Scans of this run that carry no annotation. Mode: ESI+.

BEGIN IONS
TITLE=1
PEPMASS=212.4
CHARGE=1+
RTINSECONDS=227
212.4 100
138.3 68
84.2 22
212.3 7
85.0 6
89.0 5
212.3 5
180.3 4
194.3 2
111.2 2
212.2 2
125.2 2
124.2 2
152.3 2
81.2 1
173.5 1
212.4 1
END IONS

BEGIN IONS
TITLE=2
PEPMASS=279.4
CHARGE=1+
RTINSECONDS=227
279.4 100
279.4 62
219.3 27
261.4 18
279.4 17
149.2 15
201.2 8
262.4 5
247.4 5
233.4 4
219.3 4
234.3 3
220.3 3
229.3 2
201.3 2
238.3 2
177.2 2
57.1 2
205.3 2
202.3 2
235.4 2
262.3 2
216.1 2
146.9 1
146.8 1
173.2 1
END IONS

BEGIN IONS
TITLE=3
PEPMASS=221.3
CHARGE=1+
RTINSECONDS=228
221.3 100
196.3 31
221.3 21
203.3 17
120.2 16
221.3 5
180.3 4
221.4 4
173.5 4
178.3 3
221.4 3
176.3 3
122.2 3
175.3 3
161.3 2
71.1 2
85.1 1
158.1 1
135.2 1
221.3 1
END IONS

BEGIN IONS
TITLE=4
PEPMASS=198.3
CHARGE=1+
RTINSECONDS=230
166.3 100
198.3 86
138.2 43
198.3 36
180.2 24
116.1 18
198.3 15
124.2 12
120.2 11
198.4 11
123.2 9
173.5 9
180.3 9
198.4 7
110.2 7
113.1 6
138.3 6
112.2 6
75.0 6
55.1 6
57.0 5
98.1 4
134.1 3
93.0 3
116.1 3
144.9 3
95.1 3
END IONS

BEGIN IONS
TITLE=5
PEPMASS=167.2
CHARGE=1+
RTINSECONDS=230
85.0 100
167.2 29
103.1 23
140.2 19
121.1 9
57.0 8
107.2 8
105.2 7
94.2 6
57.1 5
126.1 5
121.2 5
67.1 4
93.2 4
95.1 3
167.3 3
149.2 3
149.2 3
109.2 3
149.2 3
144.1 3
79.1 3
121.2 3
END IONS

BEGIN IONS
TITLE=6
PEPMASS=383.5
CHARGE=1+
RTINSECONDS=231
383.5 100
351.5 65
383.6 25
365.5 25
383.7 22
319.4 15
333.4 13
291.4 13
173.5 12
352.5 10
383.6 10
366.5 9
305.4 9
367.5 9
348.5 8
367.5 7
275.4 7
331.4 5
361.4 4
END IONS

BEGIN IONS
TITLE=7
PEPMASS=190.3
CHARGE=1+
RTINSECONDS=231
137.2 100
162.2 78
173.3 71
155.2 54
109.2 49
81.2 37
149.2 34
190.2 34
111.2 26
127.2 19
190.3 13
190.3 7
120.2 6
149.1 4
83.1 4
93.2 3
121.1 3
85.1 3
91.1 3
79.1 3
190.3 3
106.1 3
167.2 2
162.2 2
55.1 2
END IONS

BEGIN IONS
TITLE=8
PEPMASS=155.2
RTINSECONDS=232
114.2 100
111.2 62
81.2 45
155.2 45
114.1 28
83.1 25
73.0 24
109.2 24
129.2 15
91.0 15
137.2 14
55.1 13
155.3 12
67.1 12
79.1 12
127.2 9
99.1 9
95.1 8
55.1 8
73.1 7
85.1 6
132.1 5
69.1 4
109.1 2
155.2 2
END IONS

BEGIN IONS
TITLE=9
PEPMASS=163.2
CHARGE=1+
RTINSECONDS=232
163.2 100
105.1 74
121.2 69
135.2 41
103.2 40
163.2 37
163.3 26
105.2 19
91.1 19
163.3 19
122.2 11
79.1 11
95.1 11
163.2 10
163.2 8
93.2 8
135.2 7
77.1 7
107.2 6
END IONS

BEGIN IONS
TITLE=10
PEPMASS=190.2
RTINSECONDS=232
137.2 100
173.3 77
162.2 69
155.2 59
109.2 43
81.2 32
149.2 30
190.2 25
127.2 21
111.2 21
120.2 12
190.3 10
190.3 5
190.3 5
93.2 5
83.1 3
119.2 3
121.1 3
85.1 3
149.1 3
55.1 3
67.1 3
END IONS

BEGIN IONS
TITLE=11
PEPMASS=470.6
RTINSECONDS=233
204.3 100
236.3 80
186.3 59
173.5 54
126.2 46
173.5 37
138.2 26
187.2 26
180.3 25
422.6 25
453.6 24
144.2 24
435.6 22
127.2 21
470.6 19
436.6 18
417.5 18
435.5 18
470.7 10
453.6 8
470.7 7
155.2 7
436.5 6
108.9 6
459.3 5
277.7 5
163.8 5
189.2 5
END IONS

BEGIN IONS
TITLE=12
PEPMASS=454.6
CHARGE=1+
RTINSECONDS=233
204.3 100
126.2 75
186.3 44
138.2 40
236.3 37
187.2 27
168.2 23
127.2 22
144.2 22
84.1 15
454.7 10
422.6 10
99.1 9
173.5 9
155.2 8
437.6 6
454.6 6
205.3 6
169.2 5
437.5 5
419.5 4
454.7 3
438.5 2
373.5 2
359.4 2
END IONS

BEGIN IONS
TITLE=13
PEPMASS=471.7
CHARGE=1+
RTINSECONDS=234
204.3 100
236.3 62
186.3 47
126.2 38
180.3 36
437.5 32
437.6 22
138.2 20
168.2 19
422.6 18
455.6 17
419.5 17
419.5 16
127.2 15
144.2 15
391.5 15
187.2 14
120.2 13
471.7 10
197.2 10
401.5 8
155.2 6
377.5 5
85.1 5
405.5 5
169.2 5
469.0 4
238.1 4
END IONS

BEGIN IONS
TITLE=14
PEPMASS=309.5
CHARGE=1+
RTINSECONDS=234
124.2 100
235.3 44
279.4 27
161.3 24
293.4 20
293.4 19
135.2 17
138.2 14
237.3 13
209.3 12
294.4 12
294.4 9
248.4 7
173.5 7
275.4 7
193.3 7
265.4 7
127.2 4
END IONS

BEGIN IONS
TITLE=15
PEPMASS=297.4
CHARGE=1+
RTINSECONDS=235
196.3 100
297.4 81
179.2 45
297.5 43
74.1 42
136.2 41
279.4 25
280.4 25
137.2 20
251.2 18
237.4 17
297.6 16
297.5 14
256.5 14
173.5 12
234.3 12
279.5 11
233.2 9
127.2 6
147.2 6
END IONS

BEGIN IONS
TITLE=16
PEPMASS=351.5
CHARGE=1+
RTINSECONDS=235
351.5 100
351.5 62
333.5 28
301.4 22
351.6 20
173.5 17
319.4 16
334.5 12
291.4 12
351.5 12
273.4 10
333.4 10
310.4 8
335.5 7
274.4 7
288.4 7
97.1 5
316.4 4
END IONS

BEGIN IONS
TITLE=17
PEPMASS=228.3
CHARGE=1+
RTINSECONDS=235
122.2 100
182.3 65
228.3 51
228.4 36
95.2 19
150.2 13
136.2 11
154.3 9
80.1 9
119.2 8
210.4 8
228.4 7
133.2 6
93.2 6
210.4 6
228.3 6
74.1 5
112.2 5
END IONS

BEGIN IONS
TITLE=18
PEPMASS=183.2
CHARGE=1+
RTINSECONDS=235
114.1 100
142.1 20
57.0 19
132.1 16
123.2 16
73.0 12
91.0 11
95.2 9
119.1 8
67.1 6
165.3 6
183.3 6
165.3 5
98.1 5
137.2 5
109.2 5
183.2 5
119.2 5
95.1 4
81.2 4
160.1 4
93.2 4
183.3 4
79.1 4
137.2 3
119.1 3
101.1 2
151.2 2
END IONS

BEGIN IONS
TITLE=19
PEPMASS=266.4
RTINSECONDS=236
266.4 100
266.4 66
248.4 29
266.4 16
234.3 14
266.5 12
266.4 11
248.3 9
220.4 9
206.3 8
120.2 8
248.4 8
192.3 7
249.4 6
202.3 6
248.4 6
203.2 4
146.9 2
146.8 2
END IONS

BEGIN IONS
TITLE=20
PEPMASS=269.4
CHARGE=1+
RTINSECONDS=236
269.4 100
252.4 26
269.3 24
256.3 22
269.4 19
269.5 19
269.5 12
124.2 12
269.4 10
251.3 10
251.4 8
210.3 8
206.3 7
95.2 7
81.2 6
107.2 6
251.4 6
228.5 5
152.3 5
61.1 5
146.8 4
69.1 4
END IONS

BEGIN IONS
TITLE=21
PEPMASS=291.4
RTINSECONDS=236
291.4 100
291.5 42
232.3 23
231.3 19
259.4 18
229.4 18
273.4 16
291.4 14
250.3 10
173.5 8
250.4 7
245.4 6
247.4 5
274.4 5
251.3 5
246.4 5
173.5 5
274.3 2
78.1 2
232.3 2
105.1 2
222.2 2
END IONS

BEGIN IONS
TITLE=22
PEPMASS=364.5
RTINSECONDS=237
364.6 100
364.5 80
364.5 25
347.5 19
173.5 13
347.5 10
333.5 8
244.3 6
346.5 6
346.5 6
303.4 6
306.4 6
323.4 5
173.5 5
364.5 5
346.5 5
127.2 3
155.0 3
349.4 3
END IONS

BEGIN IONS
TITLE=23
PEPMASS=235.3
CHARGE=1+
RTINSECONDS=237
175.3 100
158.2 63
235.3 35
130.2 27
132.2 23
157.2 21
217.3 10
235.4 9
218.3 8
143.3 7
235.4 6
199.4 6
186.2 4
84.2 3
114.2 3
177.3 3
94.2 2
END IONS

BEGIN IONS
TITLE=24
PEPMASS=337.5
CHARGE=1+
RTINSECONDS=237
337.5 100
337.5 23
305.4 13
319.4 9
275.4 8
247.4 7
161.3 7
337.6 7
261.4 5
293.4 3
173.5 3
243.4 2
320.4 2
182.3 2
189.3 2
263.4 2
233.2 1
END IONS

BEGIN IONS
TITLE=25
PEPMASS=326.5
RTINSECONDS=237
326.5 100
326.5 70
88.1 44
326.5 43
326.6 38
99.1 20
326.4 14
252.4 13
266.4 11
308.5 11
308.4 10
214.4 10
203.3 8
309.5 8
95.2 8
233.3 7
308.5 7
136.2 7
169.2 6
175.2 6
END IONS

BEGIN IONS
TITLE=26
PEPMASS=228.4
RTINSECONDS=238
122.2 100
182.3 61
228.4 59
228.3 53
95.2 20
136.2 20
119.2 14
154.3 14
150.2 12
210.4 11
80.1 9
228.3 9
133.2 9
156.3 7
93.2 6
154.2 6
74.1 5
112.2 4
END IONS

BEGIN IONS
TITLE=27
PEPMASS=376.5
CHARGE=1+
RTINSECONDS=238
376.5 100
376.6 30
376.5 9
173.5 7
341.4 6
341.5 5
323.4 5
358.5 4
359.5 4
359.5 4
313.4 3
295.4 3
305.4 3
376.5 3
277.3 3
173.5 2
277.4 2
207.3 2
323.4 2
326.2 2
85.1 2
235.3 1
63.0 1
309.8 1
END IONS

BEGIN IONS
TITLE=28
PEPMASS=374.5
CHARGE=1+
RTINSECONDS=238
374.6 100
374.5 55
339.4 40
357.5 24
311.4 24
293.4 23
173.5 22
321.4 19
374.6 19
339.5 19
279.4 15
321.5 14
374.6 13
249.4 12
231.3 11
247.3 11
339.4 10
311.4 7
293.4 6
229.2 6
END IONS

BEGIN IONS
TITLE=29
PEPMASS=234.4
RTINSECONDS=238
234.4 100
175.3 30
158.2 16
234.3 13
234.4 10
130.2 8
132.2 5
146.2 4
157.2 4
217.3 3
174.3 3
234.4 3
173.5 3
216.3 3
202.3 2
218.3 2
234.4 2
194.1 2
152.1 2
108.1 2
186.2 1
217.3 1
64.1 1
175.0 1
63.0 1
97.0 1
END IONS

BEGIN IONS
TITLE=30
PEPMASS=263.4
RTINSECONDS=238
263.4 100
245.4 37
263.4 35
263.4 19
263.4 10
231.3 10
203.3 9
203.3 8
231.3 8
104.2 7
246.4 6
217.3 6
245.2 5
217.3 5
222.3 4
227.3 4
263.2 4
199.3 4
146.8 3
146.9 3
78.1 2
89.0 2
END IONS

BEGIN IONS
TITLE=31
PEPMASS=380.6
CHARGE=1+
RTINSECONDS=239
380.6 100
380.5 79
363.5 34
251.3 32
380.6 29
363.5 27
233.3 26
111.2 23
380.5 20
111.2 19
362.5 15
250.3 14
83.1 14
241.3 14
173.5 13
335.5 13
69.1 6
END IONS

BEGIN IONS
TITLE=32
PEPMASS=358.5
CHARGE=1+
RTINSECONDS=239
358.6 100
358.6 46
195.3 35
358.5 34
323.4 34
173.5 20
358.6 19
305.4 15
340.4 15
295.4 14
341.5 14
358.5 13
277.4 12
235.3 11
340.4 11
341.4 11
89.1 10
323.4 6
203.2 6
END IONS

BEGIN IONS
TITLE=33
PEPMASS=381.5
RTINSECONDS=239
381.5 100
381.6 71
381.5 35
363.5 32
363.5 26
364.5 23
364.5 21
359.4 18
111.2 17
365.5 16
347.5 15
381.6 14
207.3 13
349.5 13
233.3 12
346.5 12
318.4 12
127.2 5
146.8 5
END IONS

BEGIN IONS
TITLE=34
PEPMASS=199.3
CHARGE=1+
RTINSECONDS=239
199.3 100
170.2 50
99.1 26
105.1 8
71.1 7
135.2 6
163.2 6
142.2 5
74.2 5
181.3 4
181.3 4
93.2 3
121.2 3
115.1 2
182.2 2
139.2 2
199.4 2
79.1 2
125.1 1
END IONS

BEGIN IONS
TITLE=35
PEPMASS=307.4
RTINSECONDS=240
307.4 100
307.5 74
275.4 53
113.2 20
307.5 16
257.3 15
115.2 12
289.4 10
247.4 9
289.4 9
290.4 8
229.3 7
173.5 6
71.1 6
261.4 4
245.3 4
263.4 4
169.2 2
85.1 2
81.1 2
END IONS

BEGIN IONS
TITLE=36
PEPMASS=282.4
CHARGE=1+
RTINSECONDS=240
282.4 100
282.4 38
264.4 29
282.5 22
204.3 10
264.4 9
208.3 7
130.2 7
236.4 6
241.4 6
176.3 6
282.4 6
232.3 5
250.4 5
70.1 4
222.4 4
146.8 1
END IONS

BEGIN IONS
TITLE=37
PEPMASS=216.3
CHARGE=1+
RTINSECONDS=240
99.1 100
181.3 46
163.2 22
199.3 18
71.1 15
135.2 12
216.3 11
105.1 11
152.2 9
170.3 8
156.3 8
216.4 7
79.1 5
198.3 5
216.3 5
216.2 3
216.4 3
124.2 3
END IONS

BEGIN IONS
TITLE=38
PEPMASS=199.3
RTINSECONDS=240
199.3 100
170.2 49
99.1 37
71.1 11
105.1 11
135.2 8
163.2 7
74.2 6
142.2 6
181.3 5
181.3 4
115.1 4
93.2 3
121.2 3
139.2 2
79.1 2
199.4 2
182.2 2
56.0 2
136.1 1
107.1 1
125.1 1
55.1 1
158.2 1
97.1 1
END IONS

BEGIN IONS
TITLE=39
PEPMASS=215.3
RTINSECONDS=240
169.3 100
151.2 98
137.2 41
81.2 40
123.2 34
79.1 33
109.2 31
179.2 26
55.1 23
197.3 20
95.2 18
133.2 15
105.2 15
107.2 15
93.2 13
91.1 10
95.1 9
85.1 5
215.2 3
101.1 3
73.1 2
135.2 2
END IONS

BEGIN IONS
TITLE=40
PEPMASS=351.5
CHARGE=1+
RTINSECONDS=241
351.5 100
351.5 64
333.5 29
351.5 18
351.6 17
301.4 17
302.4 15
173.5 14
319.4 14
160.3 14
334.5 11
333.4 9
288.4 7
320.5 7
241.3 7
260.4 7
85.1 5
END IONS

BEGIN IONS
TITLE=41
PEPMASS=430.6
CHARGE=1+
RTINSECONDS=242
395.5 100
386.5 90
430.6 81
395.5 73
377.5 62
430.6 51
70.1 49
173.5 45
414.5 43
377.5 41
367.5 39
413.6 38
331.4 36
334.4 35
359.5 35
349.5 31
413.5 30
296.4 27
331.4 22
126.2 20
127.2 15
335.4 14
285.4 13
430.7 13
353.4 12
363.4 12
END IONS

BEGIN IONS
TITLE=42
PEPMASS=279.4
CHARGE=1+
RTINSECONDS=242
262.4 100
248.3 78
202.3 34
220.3 22
220.3 20
174.3 18
234.3 16
230.3 16
188.3 15
262.4 15
189.3 13
160.2 12
127.2 12
236.4 11
169.2 10
248.4 10
124.2 10
262.3 10
262.4 9
204.3 9
150.2 5
146.9 5
END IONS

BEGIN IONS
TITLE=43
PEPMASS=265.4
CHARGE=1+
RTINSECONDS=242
265.4 100
247.4 84
219.4 45
265.4 11
177.3 4
178.3 3
247.4 3
248.4 3
72.2 3
164.3 2
204.3 2
203.3 2
END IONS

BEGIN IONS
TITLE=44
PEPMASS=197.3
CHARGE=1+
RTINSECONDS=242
151.2 100
137.2 73
169.3 47
123.2 43
55.1 41
79.1 37
179.2 33
109.2 33
133.2 24
105.2 24
81.2 23
107.2 20
95.1 16
95.2 14
197.3 11
179.3 10
114.1 10
91.1 10
85.1 5
91.0 4
73.0 4
81.1 3
123.2 3
128.1 2
END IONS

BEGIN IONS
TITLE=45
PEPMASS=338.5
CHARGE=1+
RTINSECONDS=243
307.4 100
321.5 49
322.4 32
147.2 27
289.4 26
173.5 24
236.3 22
322.4 21
194.3 21
275.4 20
231.3 20
114.2 20
276.4 18
321.4 16
304.4 15
294.4 15
89.1 10
85.1 9
115.2 8
END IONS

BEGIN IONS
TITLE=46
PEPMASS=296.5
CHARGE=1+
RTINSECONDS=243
296.5 100
296.5 16
296.6 16
296.4 11
278.5 6
296.5 5
233.2 5
278.4 5
278.4 4
296.4 4
279.4 4
165.2 3
280.4 2
264.3 2
182.3 2
183.3 2
250.4 2
215.1 2
296.4 1
103.1 1
END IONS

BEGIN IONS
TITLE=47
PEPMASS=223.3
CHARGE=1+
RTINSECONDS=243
136.2 100
146.2 60
113.1 43
118.2 43
94.2 43
174.2 37
114.1 32
88.1 32
223.4 30
102.2 25
120.2 24
206.3 22
223.3 20
142.1 19
164.2 11
163.2 10
205.3 9
160.1 9
60.1 7
132.1 6
223.2 6
208.2 5
93.2 5
91.1 4
223.4 4
113.1 4
132.2 4
141.1 4
END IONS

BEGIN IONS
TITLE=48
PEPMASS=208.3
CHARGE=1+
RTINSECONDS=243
85.0 100
103.1 22
144.1 20
208.3 18
126.1 14
121.1 10
148.3 6
176.3 5
190.3 5
162.2 5
208.4 4
208.3 3
57.0 3
162.3 3
167.2 2
END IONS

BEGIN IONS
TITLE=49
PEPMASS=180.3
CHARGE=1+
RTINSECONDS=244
164.3 100
154.2 19
136.2 19
164.2 17
114.1 17
149.2 11
137.2 10
108.2 8
117.1 6
140.2 5
173.5 5
81.2 5
140.1 5
132.1 4
113.1 4
57.0 4
96.1 4
123.2 3
91.0 3
95.1 3
109.2 3
124.2 3
95.2 3
160.1 3
151.2 2
142.1 2
56.0 2
59.0 2
END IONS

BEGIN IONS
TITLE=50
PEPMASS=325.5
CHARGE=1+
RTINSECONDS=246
136.2 100
325.5 90
153.3 60
278.4 56
325.5 47
325.5 38
218.3 27
307.4 25
308.4 21
155.2 20
250.4 18
124.2 18
280.4 15
122.2 15
173.5 13
190.3 12
93.1 7
END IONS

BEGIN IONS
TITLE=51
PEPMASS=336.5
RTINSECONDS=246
336.5 100
336.5 36
336.5 26
319.4 17
291.4 8
305.4 7
173.5 6
277.4 5
319.5 5
318.5 4
261.4 4
318.4 4
301.4 4
278.4 3
124.2 3
336.4 3
139.2 2
END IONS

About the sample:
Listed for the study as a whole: Synechococcus, environmental samples
Mass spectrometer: Orbitrap ID-X
Study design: Interlaboratory comparison of LC-MS analysis of marine dissolved organic matter and algal extracts. Samples include algal extracts (A), a mixture (M), and dilutions/mixtures thereof, with blanks and QC mixes measured in triplicate in positive mode.
Sample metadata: method: Orbitrap ID-X, positive mode, MS2; extract: PPL solid-phase extraction
Project: DOM Interlab-LCMS 2021 - lab13
Keywords: DOM, Interlab study
MassIVE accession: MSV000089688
